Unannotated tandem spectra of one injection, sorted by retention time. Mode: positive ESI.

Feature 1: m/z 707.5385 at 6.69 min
DOMINANT [> 30 %]: 184.0741
INTERMEDIATE [10–30 %]: 110.0758	120.9828	256.9979	292.0689	310.8886	337.1175	340.2912	361.0161	416.7209	452.9519	483.0825	509.8379	535.0543	536.0112	545.9753	571.1993	586.9036

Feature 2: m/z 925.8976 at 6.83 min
DOMINANT [> 30 %]: 922.0072	923.0121
INTERMEDIATE [10–30 %]: 129.1024	135.0058	168.0652	216.9311	306.0153	325.1395	349.0088	437.2592	465.9273	518.1542	529.8673	566.9750	647.5147	790.0179	922.2175	924.0168

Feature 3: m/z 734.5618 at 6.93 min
DOMINANT [> 30 %]: 184.0740
INTERMEDIATE [10–30 %]: 125.0019	135.0049	142.0209	169.0588	176.0662	185.0762	187.1409	219.1296	271.0188	293.2904	293.9819	362.8169	379.4018	399.1684	423.7267	524.8911	591.5420

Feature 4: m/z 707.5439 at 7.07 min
DOMINANT [> 30 %]: 184.0723
INTERMEDIATE [10–30 %]: 105.0701	186.0816	625.1094
MINOR [≤ 10 %]: 132.9844	162.0480	170.8884	185.0884	245.0150	326.7720	334.0059	339.1885	361.2581	395.0875	482.9691	517.8774	530.7776	652.4655

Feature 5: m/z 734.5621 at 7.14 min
DOMINANT [> 30 %]: 184.0723
INTERMEDIATE [10–30 %]: 98.9845	120.9675	135.0047	146.9838	179.0685	185.0780	264.2604	311.2567	319.2335	344.0273	350.1306	365.1335	431.6976	448.8867	476.9284	535.9054	640.9440

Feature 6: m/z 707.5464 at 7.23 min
DOMINANT [> 30 %]: 184.0729
INTERMEDIATE [10–30 %]: 104.1247	176.0620	185.0783	186.0738	264.2541	281.2787	308.3039	599.3658
MINOR [≤ 10 %]: 89.8638	126.0687	245.9775	247.0231	340.3024	534.1767	567.8076	581.1774	707.5469

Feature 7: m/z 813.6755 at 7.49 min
DOMINANT [> 30 %]: 184.0726
INTERMEDIATE [10–30 %]: 124.9972	140.0705	162.0479	168.0648	185.0790	207.9954	233.0218	234.9666	341.1719	366.1373	436.9341	497.1564	605.5524	611.5155	625.5117	697.5056	726.7287

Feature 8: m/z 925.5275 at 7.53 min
DOMINANT [> 30 %]: 922.0099
INTERMEDIATE [10–30 %]: 923.0110	923.9904
MINOR [≤ 10 %]: 104.1064	247.1448	254.9243	270.9693	338.2708	367.0164	441.9851	609.5558	653.3745	657.9608	680.7285	728.5361	790.0500	882.1882	922.1166

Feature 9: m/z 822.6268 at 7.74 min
DOMINANT [> 30 %]: 184.0722
INTERMEDIATE [10–30 %]: 107.0498	198.9808	256.8166	279.9501	359.0325	373.0817	386.0792	456.0589	523.8256	561.7325	569.9178	640.5321	707.7238	722.8923	729.4761	798.6567	820.6519

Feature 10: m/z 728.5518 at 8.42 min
DOMINANT [> 30 %]: 184.0728	339.2905
INTERMEDIATE [10–30 %]: 96.8718	122.1072	146.9797	147.0297	151.1463	155.0151	307.2979	337.2673	338.2812	340.3083	392.2917	440.2193	507.4173	545.4727	670.4260	726.5863

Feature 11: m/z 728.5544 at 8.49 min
DOMINANT [> 30 %]: 184.0732	337.2725
INTERMEDIATE [10–30 %]: 146.9809	339.2865	392.2798	545.4598	668.4380	669.4391
MINOR [≤ 10 %]: 86.0976	93.0701	124.9953	133.0763	253.2866	260.8242	390.2538	551.2988	589.5648	668.4982

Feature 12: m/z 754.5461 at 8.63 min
DOMINANT [> 30 %]: 184.0735	389.3024
INTERMEDIATE [10–30 %]: 98.9847	104.1086	145.9303	146.9786	209.1551	237.1662	246.9952	279.2655	315.0036	337.2742	362.2732	364.2642	365.2911	475.3155	571.4647	697.4673

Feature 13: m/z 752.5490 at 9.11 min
DOMINANT [> 30 %]: 184.0733	389.3060
INTERMEDIATE [10–30 %]: 91.0531	95.0841	121.1032	146.9810	199.8005	279.2621	294.9301	337.2676	339.2876	340.2859	363.2916	364.2600	385.2618	386.2746	392.2991	569.4585

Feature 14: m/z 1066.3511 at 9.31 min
DOMINANT [> 30 %]: 184.0727	703.5707	725.5579	726.5554
INTERMEDIATE [10–30 %]: 535.7269	703.6896	704.5744	705.5739	727.5693	728.5749	780.5587	796.6136	808.5586	815.2028	866.4794	876.6599	925.4258	995.7197

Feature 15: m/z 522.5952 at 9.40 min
DOMINANT [> 30 %]: 522.5945
INTERMEDIATE [10–30 %]: 177.1110	235.1287	241.1598	353.1807	447.1835	520.8956
MINOR [≤ 10 %]: 89.0629	138.1576	153.1301	184.0752	206.9130	253.9260	270.3052	309.0728	337.1090	340.8423	479.3245

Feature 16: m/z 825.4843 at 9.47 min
DOMINANT [> 30 %]: 184.0733	305.9785
INTERMEDIATE [10–30 %]: 306.9820	666.4723	822.6369	825.4739
MINOR [≤ 10 %]: 79.9616	86.1087	104.1057	185.0780	290.0144	668.4955	725.5577	726.5522	767.5721	768.5789	821.6221	823.6418

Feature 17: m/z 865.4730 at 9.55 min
DOMINANT [> 30 %]: 666.4766	667.4853	725.5523	726.5576
INTERMEDIATE [10–30 %]: 146.9824	184.0714	186.0684	305.9786	349.2132	448.9088	566.1896	583.2313	666.6028	668.4810	712.2162	727.5586	808.5797	810.5696

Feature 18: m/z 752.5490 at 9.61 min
DOMINANT [> 30 %]: 146.9801	184.0734
INTERMEDIATE [10–30 %]: 107.0888	138.9787	153.1250	214.1436	338.2738	361.2713	364.2676	542.4849	613.5455	666.4851	693.4218	693.4523	693.4918	725.5585	726.5528
MINOR [≤ 10 %]: 185.0707

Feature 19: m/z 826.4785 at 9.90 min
DOMINANT [> 30 %]: 184.0733	305.9785
INTERMEDIATE [10–30 %]: 124.9995	147.0020	249.0611	289.9697	306.9879	307.9825	375.2538	588.4890	666.4683	725.5676	756.5312	768.4834	824.6526
MINOR [≤ 10 %]: 707.5377	766.5781	769.5107

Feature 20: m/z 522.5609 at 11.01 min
DOMINANT [> 30 %]: 522.5655
INTERMEDIATE [10–30 %]: 82.9449	84.0475	104.0110	116.1066	120.9959	134.9958	152.9699	158.9607	162.0479	176.0611	184.8901	190.0190	214.9996	226.9698	315.1478	333.8786	520.2821

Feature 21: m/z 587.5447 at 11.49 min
DOMINANT [> 30 %]: 587.5434
INTERMEDIATE [10–30 %]: 90.0654	90.9790	102.9937	129.0681	132.9888	158.9635	189.0298	200.8524	206.0184	216.9121	226.9511	232.9809	255.9758	280.9717	297.2796	360.1476	504.2288

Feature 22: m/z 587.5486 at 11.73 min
DOMINANT [> 30 %]: 587.5464
INTERMEDIATE [10–30 %]: 226.9501
MINOR [≤ 10 %]: 90.9754	109.0729	121.0748	150.9314	176.0516	209.0171	210.0444	212.0254	216.9232	256.9760	321.9212	333.1711	395.0562	463.9981	480.5218	556.3367

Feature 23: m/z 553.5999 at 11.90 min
DOMINANT [> 30 %]: 218.9207	254.2809	508.5435	509.5533
INTERMEDIATE [10–30 %]: 90.9773	158.0171	186.1036	204.9133	216.9193	233.0271	296.3128	297.3386	299.0207	370.0700	441.2715	483.5379	550.5894	550.6319

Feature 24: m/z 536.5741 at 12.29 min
DOMINANT [> 30 %]: 282.2821	536.5717
INTERMEDIATE [10–30 %]: 206.8947	216.9209	218.9235	281.2933	299.3040	300.3057
MINOR [≤ 10 %]: 116.9221	124.0878	135.0034	157.1436	226.9500	233.0298	242.2443	259.9482	268.3307	276.8786

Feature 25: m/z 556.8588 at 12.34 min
DOMINANT [> 30 %]: 104.0071	135.0028	151.0779	167.0460	176.0673	176.0911	184.8877	190.0179	193.1300	226.9471	242.8511	251.0103	252.9636	254.2440	256.2625	282.2782	315.8967	322.0852

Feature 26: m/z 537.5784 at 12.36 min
DOMINANT [> 30 %]: 206.8924	282.2747	537.5747
INTERMEDIATE [10–30 %]: 147.0093	158.9706	166.0891	172.9555	190.0264	266.8493	280.9956	281.3023	283.2762	284.3010	287.9629	299.3009	299.3383	300.3094	316.0347

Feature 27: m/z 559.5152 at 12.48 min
DOMINANT [> 30 %]: 80.9478	90.9784	158.9629	216.9227	559.5139
INTERMEDIATE [10–30 %]: 82.9411	116.9649	149.0661	162.0453	175.1345	190.0151	218.9167	226.9475	233.0215	244.9712	284.9041	326.7753	339.2248

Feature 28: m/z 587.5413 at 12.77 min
DOMINANT [> 30 %]: 587.5454
INTERMEDIATE [10–30 %]: 124.0802	147.0116	149.0142	158.0157	158.9617	162.0544	175.0340	177.1252	216.9233	226.9495	238.8969	269.0075	277.1310	318.9045	338.9048	420.9490	467.2370

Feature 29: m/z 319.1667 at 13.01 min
DOMINANT [> 30 %]: 319.1663
INTERMEDIATE [10–30 %]: 107.0583	148.0902	172.0577	172.0864	184.8963	204.0864	211.0949	213.1129	214.1152	235.0925	238.1114	239.1116	250.0984	251.1086	262.1071	278.1404	279.1299

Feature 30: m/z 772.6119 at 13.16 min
DOMINANT [> 30 %]: 184.0739
INTERMEDIATE [10–30 %]: 86.0943	226.9504	243.9393	611.5322	729.4849
MINOR [≤ 10 %]: 90.9790	98.9845	145.9972	161.1268	164.0056	185.0765	195.0024	237.1779	248.9731	314.8124	461.2009	769.4865

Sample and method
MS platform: maXis
Run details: run type: blank; method: C18 reversed-phase, positive ESI, maXis qTOF
Title: Cross Sectional CF Sputum Samples
